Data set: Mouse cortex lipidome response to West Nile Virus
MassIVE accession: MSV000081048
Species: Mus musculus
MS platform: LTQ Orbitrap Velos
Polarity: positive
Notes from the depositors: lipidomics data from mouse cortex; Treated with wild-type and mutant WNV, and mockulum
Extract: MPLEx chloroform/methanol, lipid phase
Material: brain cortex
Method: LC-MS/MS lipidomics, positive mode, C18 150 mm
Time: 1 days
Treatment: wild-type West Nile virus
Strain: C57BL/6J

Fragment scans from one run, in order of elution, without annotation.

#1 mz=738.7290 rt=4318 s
[
175.872(10)
377.799(16)
388.299(15)
442.544(10)
452.675(14)
455.552(11)
478.696(13)
495.375(16)
511.480(20)
569.557(18)
581.838(12)
641.444(20)
642.751(14)
653.711(28)
680.689(7)
681.629(13)
684.851(22)
686.012(20)
693.872(9)
696.681(31)
697.628(9)
703.806(100)
711.534(16)
714.019(20)
720.698(14)
721.924(29)
722.760(27)
723.933(15)
]

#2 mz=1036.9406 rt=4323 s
[
311.299(23)
381.386(25)
395.331(27)
423.436(66)
437.482(23)
451.392(92)
479.536(39)
595.432(47)
609.591(22)
623.555(100)
651.626(67)
665.667(23)
679.558(20)
707.603(23)
721.714(28)
735.670(44)
763.646(50)
777.748(43)
791.841(38)
805.799(45)
819.844(32)
833.734(39)
847.816(63)
861.884(59)
875.888(29)
889.862(22)
1019.252(64)
1020.104(24)
]

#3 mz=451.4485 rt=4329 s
[
359.407(4)
377.353(13)
379.344(7)
397.407(100)
451.450(38)
]

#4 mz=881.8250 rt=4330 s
[
552.530(5)
553.473(6)
554.488(7)
577.553(9)
578.555(42)
579.549(71)
580.546(100)
581.555(84)
582.557(65)
605.498(5)
606.566(21)
607.577(50)
608.598(41)
863.862(5)
864.830(28)
881.829(21)
]

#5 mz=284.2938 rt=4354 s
[
128.093(2)
143.072(3)
151.108(3)
157.109(2)
170.132(2)
171.191(4)
178.211(5)
185.235(3)
192.225(2)
199.242(3)
210.237(2)
229.215(5)
247.240(4)
248.229(56)
266.249(100)
267.277(25)
]

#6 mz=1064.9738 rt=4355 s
[
339.276(14)
353.437(17)
367.145(9)
381.388(16)
519.558(23)
532.619(15)
563.604(21)
651.694(16)
710.625(15)
720.767(10)
735.888(25)
780.728(9)
804.606(6)
834.144(9)
839.164(17)
894.904(15)
938.897(10)
940.307(12)
941.018(14)
1007.143(9)
1017.150(6)
1019.071(12)
1035.314(13)
1037.576(9)
1046.109(25)
1047.050(100)
1048.115(78)
1055.677(33)
]

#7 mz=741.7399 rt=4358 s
[
95.086(53)
97.101(57)
107.087(47)
109.101(66)
123.116(100)
214.895(50)
239.853(48)
270.249(63)
313.273(94)
475.990(59)
600.522(59)
606.268(47)
667.316(55)
]

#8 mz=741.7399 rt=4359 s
[
285.352(12)
311.281(30)
369.360(11)
477.708(10)
480.785(11)
503.704(11)
509.399(18)
544.662(11)
562.624(12)
565.492(23)
586.530(11)
587.750(17)
600.638(74)
607.451(14)
653.693(24)
672.828(12)
681.818(14)
683.576(54)
696.599(11)
698.341(13)
706.483(13)
712.161(18)
712.878(13)
722.385(16)
723.770(100)
724.757(72)
725.796(26)
732.227(29)
]

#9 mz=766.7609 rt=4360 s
[
163.016(8)
188.995(13)
221.232(9)
293.239(9)
337.344(18)
345.107(8)
435.254(6)
463.274(6)
495.384(19)
510.488(10)
531.122(6)
563.147(17)
563.749(10)
587.738(7)
593.460(12)
597.307(11)
604.898(25)
625.488(16)
626.649(26)
662.426(10)
669.632(25)
703.740(7)
721.730(13)
724.160(7)
731.901(41)
735.209(18)
749.668(50)
750.796(100)
]

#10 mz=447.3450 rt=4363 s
[
99.105(10)
141.091(63)
149.023(4)
288.020(4)
289.095(100)
307.264(20)
429.463(6)
]

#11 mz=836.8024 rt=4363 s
[
184.073(100)
185.076(13)
532.456(6)
618.627(5)
744.606(6)
793.566(6)
]

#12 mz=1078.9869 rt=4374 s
[
395.452(5)
422.998(17)
435.307(8)
479.534(7)
507.744(30)
697.395(11)
763.819(23)
771.843(8)
793.774(12)
808.647(27)
812.841(14)
815.830(34)
817.058(4)
831.604(11)
833.860(21)
871.934(18)
976.496(9)
1022.074(25)
1023.040(17)
1031.428(32)
1033.066(39)
1035.200(36)
1037.170(21)
1041.260(11)
1048.029(20)
1049.307(44)
1061.145(100)
1062.315(11)
]

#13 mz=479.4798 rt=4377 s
[
255.294(2)
389.459(4)
405.424(19)
406.464(2)
407.446(6)
425.453(100)
426.463(8)
461.377(8)
462.257(2)
]

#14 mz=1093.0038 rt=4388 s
[
613.807(6)
651.531(11)
679.755(9)
684.227(7)
728.212(5)
763.857(11)
771.476(11)
808.841(6)
829.800(5)
856.855(5)
861.733(11)
938.137(3)
967.351(5)
1005.353(16)
1010.964(15)
1018.996(10)
1034.783(5)
1045.377(26)
1048.092(10)
1058.141(25)
1066.370(30)
1073.888(14)
1075.257(100)
1076.195(56)
1087.282(5)
]

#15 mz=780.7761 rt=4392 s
[
205.820(14)
224.974(16)
311.028(31)
349.391(42)
363.451(56)
377.462(37)
398.995(14)
417.228(9)
532.236(7)
603.804(32)
669.953(33)
685.762(100)
717.751(6)
723.269(27)
745.759(62)
749.639(20)
756.823(56)
763.412(63)
764.076(15)
764.855(73)
]

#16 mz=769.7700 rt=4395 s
[
132.915(28)
210.199(24)
347.178(21)
399.997(100)
445.805(27)
506.784(22)
515.724(27)
539.894(21)
562.842(27)
658.652(21)
]

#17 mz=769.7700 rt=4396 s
[
253.047(3)
341.315(11)
371.226(5)
401.251(11)
412.388(7)
442.834(6)
480.500(9)
510.736(6)
531.651(6)
538.612(8)
547.566(3)
564.680(6)
627.626(8)
628.631(100)
671.924(6)
679.498(3)
705.640(6)
711.708(5)
723.903(13)
726.641(11)
727.604(17)
733.577(13)
735.716(4)
737.401(4)
741.175(7)
751.679(40)
752.633(47)
760.709(10)
]

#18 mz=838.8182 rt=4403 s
[
184.073(100)
243.277(4)
263.105(5)
331.355(5)
358.959(4)
358.973(4)
464.299(6)
470.838(5)
481.559(6)
596.694(6)
645.366(6)
683.603(6)
685.783(7)
761.496(8)
773.534(8)
]

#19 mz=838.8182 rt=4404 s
[
184.114(33)
261.241(7)
362.420(11)
388.347(8)
460.388(11)
532.444(24)
556.621(16)
565.739(34)
627.647(12)
639.750(41)
647.583(19)
651.948(13)
653.711(23)
658.847(8)
669.511(15)
696.740(11)
699.778(20)
756.421(18)
761.642(28)
762.377(9)
778.825(17)
779.688(9)
791.709(46)
801.331(17)
802.790(23)
820.768(100)
821.918(30)
823.266(45)
]

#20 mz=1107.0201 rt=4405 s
[
460.955(8)
505.530(9)
506.525(10)
561.435(12)
628.554(14)
648.382(7)
711.053(9)
741.615(5)
749.762(8)
794.517(10)
826.746(6)
850.678(10)
872.777(6)
883.708(8)
910.792(8)
925.257(12)
937.217(12)
1001.929(11)
1009.200(21)
1047.631(8)
1057.371(12)
1062.057(11)
1065.145(8)
1072.213(21)
1077.079(12)
1082.066(7)
1089.085(100)
1090.251(30)
]

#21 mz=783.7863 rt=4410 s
[
184.034(94)
184.959(15)
337.281(6)
340.338(7)
367.435(9)
368.314(22)
369.438(16)
389.209(9)
452.401(13)
509.471(24)
594.604(6)
600.529(26)
601.845(8)
602.669(7)
603.703(11)
620.774(7)
622.014(8)
642.779(6)
648.448(9)
685.497(8)
723.695(21)
724.469(100)
725.497(32)
751.493(6)
756.837(6)
760.035(6)
765.888(33)
767.057(14)
]

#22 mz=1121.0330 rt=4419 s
[
284.867(13)
381.429(12)
438.349(7)
451.473(26)
497.172(6)
503.575(13)
518.438(31)
653.728(14)
679.699(6)
693.771(7)
710.415(9)
723.478(6)
855.634(36)
867.614(26)
868.695(26)
904.192(10)
910.133(12)
1061.131(34)
1064.989(20)
1067.247(36)
1072.174(10)
1073.209(21)
1077.425(16)
1085.256(9)
1102.889(100)
1103.574(70)
1104.435(30)
1106.233(10)
]

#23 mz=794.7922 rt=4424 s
[
325.316(24)
326.363(15)
339.319(7)
340.352(9)
353.290(69)
354.376(55)
367.413(12)
368.375(5)
381.399(50)
382.435(38)
395.260(16)
409.368(21)
410.482(30)
423.417(47)
424.425(37)
437.499(32)
438.506(27)
451.472(50)
452.464(76)
465.533(22)
466.439(22)
479.529(71)
480.542(100)
493.600(13)
494.714(23)
508.604(28)
654.783(10)
777.762(6)
]

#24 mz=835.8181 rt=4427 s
[
184.034(100)
280.190(16)
348.194(19)
371.352(16)
388.319(27)
391.456(24)
435.352(17)
452.538(78)
453.291(31)
467.573(53)
472.295(29)
509.471(29)
562.127(18)
566.331(22)
595.584(34)
619.534(59)
669.990(18)
695.506(26)
701.618(31)
716.591(26)
722.914(23)
738.674(24)
748.456(32)
762.033(26)
763.354(28)
800.636(24)
818.023(17)
819.916(44)
]

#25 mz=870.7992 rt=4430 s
[
184.046(15)
303.168(12)
423.376(46)
429.303(40)
457.506(47)
465.464(14)
479.657(43)
485.441(26)
513.572(18)
541.788(22)
549.549(32)
575.616(18)
587.506(14)
740.751(12)
753.372(12)
757.531(23)
771.699(15)
785.578(58)
798.906(24)
806.706(12)
809.796(13)
811.190(48)
833.908(34)
837.933(12)
842.997(15)
851.938(19)
852.974(100)
854.155(42)
]

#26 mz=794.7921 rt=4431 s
[
299.359(5)
311.273(3)
325.377(26)
339.374(19)
353.350(59)
395.391(19)
409.468(17)
410.264(28)
433.320(8)
440.942(16)
479.403(100)
480.034(16)
507.650(66)
521.677(49)
532.711(7)
535.517(12)
536.466(4)
545.207(3)
549.517(13)
588.820(8)
602.645(6)
614.791(26)
652.704(18)
712.899(7)
742.952(19)
749.572(6)
776.677(7)
777.656(18)
]

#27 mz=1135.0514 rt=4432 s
[
470.958(11)
508.094(20)
665.471(17)
714.674(10)
715.592(15)
724.656(12)
754.979(15)
777.873(24)
795.595(12)
850.773(23)
880.671(21)
908.534(14)
941.939(23)
946.581(11)
976.895(14)
1002.029(31)
1006.723(19)
1074.648(11)
1079.137(15)
1088.160(13)
1090.308(9)
1091.179(36)
1103.131(15)
1106.233(18)
1117.078(100)
1118.219(22)
1119.339(65)
1132.998(15)
]

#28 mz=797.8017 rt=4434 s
[
277.261(7)
309.111(7)
410.488(7)
467.379(7)
494.526(7)
523.436(7)
524.492(8)
537.457(14)
551.711(8)
552.466(13)
605.787(13)
617.592(23)
635.706(15)
655.971(19)
656.666(100)
657.720(18)
663.542(10)
701.794(7)
709.483(12)
723.619(13)
737.427(22)
739.539(7)
741.759(7)
754.604(9)
755.688(13)
764.319(7)
779.772(46)
780.566(14)
]

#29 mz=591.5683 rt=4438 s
[
195.037(5)
287.187(4)
307.260(5)
309.309(5)
441.326(4)
445.477(5)
459.403(4)
461.303(8)
463.452(5)
479.417(5)
498.829(4)
503.434(4)
506.982(5)
515.325(13)
517.199(6)
531.367(7)
532.255(6)
533.368(36)
534.504(9)
543.469(6)
546.055(5)
547.468(5)
550.378(6)
555.507(15)
573.453(76)
574.478(100)
575.336(15)
583.748(5)
]

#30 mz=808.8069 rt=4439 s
[
184.008(15)
339.399(14)
340.344(9)
353.387(19)
367.436(54)
368.386(32)
395.476(27)
396.382(50)
423.468(52)
424.463(88)
437.456(11)
438.400(7)
451.517(64)
452.548(70)
465.783(10)
479.565(50)
480.519(100)
494.365(17)
507.677(16)
508.600(17)
522.653(8)
535.559(5)
629.517(7)
647.745(5)
751.913(9)
783.948(6)
791.766(32)
792.992(5)
]

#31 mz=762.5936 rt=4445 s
[
183.981(100)
185.002(11)
186.096(2)
663.532(3)
702.399(3)
744.987(7)
745.823(6)
]

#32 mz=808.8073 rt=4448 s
[
184.109(69)
248.149(19)
281.122(14)
311.301(40)
329.054(16)
367.414(81)
381.439(15)
390.210(7)
395.428(47)
409.363(51)
423.364(90)
451.503(79)
465.496(46)
479.559(97)
480.225(13)
507.706(100)
508.509(12)
521.603(46)
530.819(7)
535.498(8)
555.680(17)
570.436(9)
682.599(11)
748.906(27)
749.614(12)
789.468(27)
791.638(11)
803.325(36)
]

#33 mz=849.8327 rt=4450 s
[
243.904(14)
259.181(18)
319.359(23)
424.452(16)
425.298(14)
439.334(25)
443.148(13)
453.463(15)
505.735(21)
566.026(16)
578.634(39)
604.685(15)
617.246(14)
625.602(22)
650.361(13)
664.739(17)
688.864(18)
691.423(17)
703.378(21)
705.618(21)
761.511(26)
771.681(23)
789.775(13)
807.575(21)
816.933(19)
818.570(14)
831.744(70)
832.998(100)
]

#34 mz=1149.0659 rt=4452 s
[
283.262(2)
395.286(3)
480.901(2)
521.792(2)
554.073(1)
637.787(1)
682.122(1)
735.670(7)
757.617(1)
763.957(7)
769.312(4)
819.891(9)
833.512(5)
841.115(9)
854.675(2)
875.698(9)
1052.221(8)
1067.092(2)
1104.170(13)
1105.224(9)
1107.844(16)
1113.083(2)
1119.163(5)
1121.279(7)
1124.027(3)
1130.201(6)
1131.280(26)
1149.071(100)
]

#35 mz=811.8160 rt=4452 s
[
184.073(100)
185.077(12)
264.268(5)
265.272(2)
]

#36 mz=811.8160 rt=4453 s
[
184.006(100)
185.065(16)
396.468(5)
409.307(5)
424.266(6)
432.375(5)
447.416(6)
538.798(5)
552.741(8)
565.415(5)
606.706(4)
628.552(14)
630.547(7)
631.669(48)
637.472(5)
649.808(15)
657.900(6)
671.361(12)
694.135(7)
711.810(5)
713.709(7)
723.652(8)
741.862(10)
751.319(5)
752.585(55)
754.559(4)
793.686(24)
794.473(20)
]

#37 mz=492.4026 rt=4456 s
[
447.296(100)
474.356(13)
475.322(8)
]

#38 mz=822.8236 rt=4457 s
[
353.338(52)
354.375(38)
367.303(31)
368.368(15)
381.433(68)
382.448(69)
389.353(10)
395.419(25)
396.489(18)
409.477(31)
410.457(28)
423.407(28)
424.476(41)
438.427(17)
441.435(12)
465.652(34)
479.528(76)
480.478(100)
494.447(35)
508.593(87)
665.693(14)
715.835(9)
763.537(10)
781.481(17)
789.964(13)
793.279(10)
805.893(56)
806.804(17)
]

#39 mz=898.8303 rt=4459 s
[
393.436(9)
395.437(30)
423.484(82)
451.492(73)
457.337(32)
485.479(100)
499.439(14)
507.577(16)
513.347(70)
541.631(34)
542.610(15)
569.696(16)
574.820(8)
601.762(11)
625.618(11)
710.879(12)
757.647(15)
766.760(8)
815.137(10)
826.964(10)
838.849(11)
840.994(14)
841.986(11)
862.819(11)
880.862(66)
881.882(29)
882.801(8)
890.655(15)
]

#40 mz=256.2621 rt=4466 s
[
82.008(3)
102.073(21)
109.078(4)
123.116(4)
125.131(6)
135.898(5)
138.150(12)
150.079(7)
151.107(4)
154.081(3)
156.144(8)
160.076(9)
168.151(7)
170.061(3)
182.130(8)
184.122(4)
195.131(3)
196.164(68)
197.032(12)
198.069(25)
200.174(3)
210.049(26)
214.152(15)
220.146(16)
221.231(13)
225.130(17)
238.097(100)
239.182(70)
]

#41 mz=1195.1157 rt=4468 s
[
253.172(31)
289.168(24)
311.205(12)
327.324(62)
459.379(28)
461.233(16)
519.708(28)
675.427(74)
711.057(35)
730.241(21)
814.115(36)
841.237(92)
887.986(45)
910.373(27)
929.051(12)
935.642(15)
956.059(53)
957.906(42)
1010.286(24)
1021.988(14)
1065.118(15)
1135.672(31)
1139.216(21)
1149.416(60)
1159.386(20)
1167.196(26)
1177.009(98)
1178.339(100)
]

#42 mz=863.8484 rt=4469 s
[
299.336(40)
313.232(16)
391.460(14)
451.767(15)
469.307(25)
503.586(25)
525.259(16)
581.379(28)
592.671(14)
629.228(14)
634.593(21)
651.497(14)
655.967(18)
673.573(26)
727.375(20)
768.819(19)
787.069(19)
792.482(28)
803.901(29)
806.796(22)
821.758(38)
827.756(37)
830.553(29)
841.576(32)
845.777(100)
846.754(60)
847.714(18)
854.402(21)
]

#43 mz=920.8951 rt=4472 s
[
444.467(19)
507.490(18)
535.530(12)
577.722(19)
591.655(17)
637.015(46)
647.825(34)
649.439(15)
651.604(14)
657.890(27)
676.788(14)
702.514(12)
731.525(11)
737.615(12)
738.681(14)
793.839(15)
805.278(11)
809.976(14)
810.979(14)
835.601(17)
836.660(42)
857.941(16)
882.973(100)
884.968(16)
902.417(19)
903.060(58)
903.846(48)
905.152(17)
]

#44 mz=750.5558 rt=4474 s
[
184.072(7)
311.233(5)
361.298(30)
364.250(47)
365.258(47)
366.251(21)
376.862(8)
385.204(9)
386.357(18)
387.306(15)
390.347(100)
449.308(4)
509.604(6)
510.787(6)
511.563(4)
609.643(90)
652.263(6)
654.317(4)
690.498(9)
692.631(7)
705.535(10)
719.573(5)
720.486(16)
721.662(5)
731.721(13)
732.750(62)
733.805(22)
741.698(9)
]

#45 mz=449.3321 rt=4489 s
[
84.087(4)
85.111(8)
123.137(4)
141.132(16)
142.106(24)
143.174(15)
179.090(10)
234.090(5)
271.291(4)
290.278(19)
291.240(24)
308.174(19)
309.219(5)
319.189(8)
361.158(8)
362.202(5)
365.419(11)
367.208(5)
387.316(5)
389.424(13)
407.366(7)
408.279(10)
413.223(21)
414.082(18)
421.415(9)
431.363(100)
432.204(20)
433.114(5)
]

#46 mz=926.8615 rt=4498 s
[
395.418(10)
423.460(69)
451.467(66)
457.401(20)
485.465(94)
499.445(21)
503.390(8)
513.563(100)
527.488(18)
535.485(11)
541.549(86)
542.255(9)
569.558(18)
580.575(8)
612.230(8)
634.619(7)
737.305(8)
784.620(11)
788.751(6)
796.577(8)
814.676(9)
841.609(15)
848.255(8)
882.936(21)
884.035(10)
891.077(11)
908.217(14)
908.920(51)
]

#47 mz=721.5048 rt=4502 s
[
184.085(60)
334.979(7)
357.284(7)
433.687(7)
507.704(9)
533.509(11)
538.701(8)
571.392(12)
578.645(28)
579.643(13)
580.549(99)
595.186(12)
606.646(32)
608.836(8)
623.442(21)
633.387(8)
647.436(11)
660.523(18)
661.528(39)
662.942(7)
670.475(9)
678.137(8)
678.906(11)
691.835(12)
703.694(100)
704.778(76)
705.600(25)
707.494(15)
]

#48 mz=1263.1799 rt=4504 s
[
281.808(4)
327.715(4)
383.070(7)
467.946(8)
478.345(30)
553.560(17)
608.212(5)
621.722(23)
703.609(24)
822.545(9)
891.969(17)
901.863(28)
959.977(25)
993.050(5)
1127.787(17)
1151.399(3)
1152.438(5)
1188.224(32)
1189.297(15)
1207.094(47)
1209.536(14)
1218.378(6)
1221.590(25)
1224.855(20)
1244.207(17)
1245.329(100)
1246.204(11)
]

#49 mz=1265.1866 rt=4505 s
[
279.133(7)
396.466(16)
439.534(12)
478.669(14)
530.249(7)
546.774(7)
615.620(6)
689.710(12)
736.791(9)
749.975(8)
757.713(6)
782.971(7)
893.955(8)
947.980(6)
961.977(8)
962.842(7)
970.058(12)
973.980(10)
983.163(7)
988.069(8)
1026.767(7)
1080.066(11)
1092.167(8)
1152.153(9)
1246.424(30)
1247.530(44)
1248.305(100)
1262.687(14)
]

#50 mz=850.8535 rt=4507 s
[
353.370(76)
354.382(24)
381.429(43)
382.393(35)
409.428(33)
410.312(11)
451.418(13)
479.442(11)
493.506(19)
507.566(48)
508.559(100)
521.659(12)
522.633(39)
535.580(28)
536.594(43)
550.852(21)
564.697(16)
577.626(26)
634.372(11)
707.719(10)
761.951(14)
793.611(26)
812.997(12)
816.973(11)
819.108(11)
821.558(13)
833.726(46)
834.575(25)
]

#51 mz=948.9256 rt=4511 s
[
239.161(18)
311.209(12)
452.446(22)
619.696(13)
626.041(31)
633.711(16)
767.770(16)
781.811(10)
784.542(11)
792.730(10)
810.594(12)
813.638(16)
826.210(8)
834.664(10)
836.688(14)
846.552(13)
851.711(15)
890.781(20)
895.207(10)
911.039(27)
911.890(13)
913.108(23)
913.814(12)
914.686(10)
917.912(10)
930.072(30)
931.091(11)
932.018(100)
]
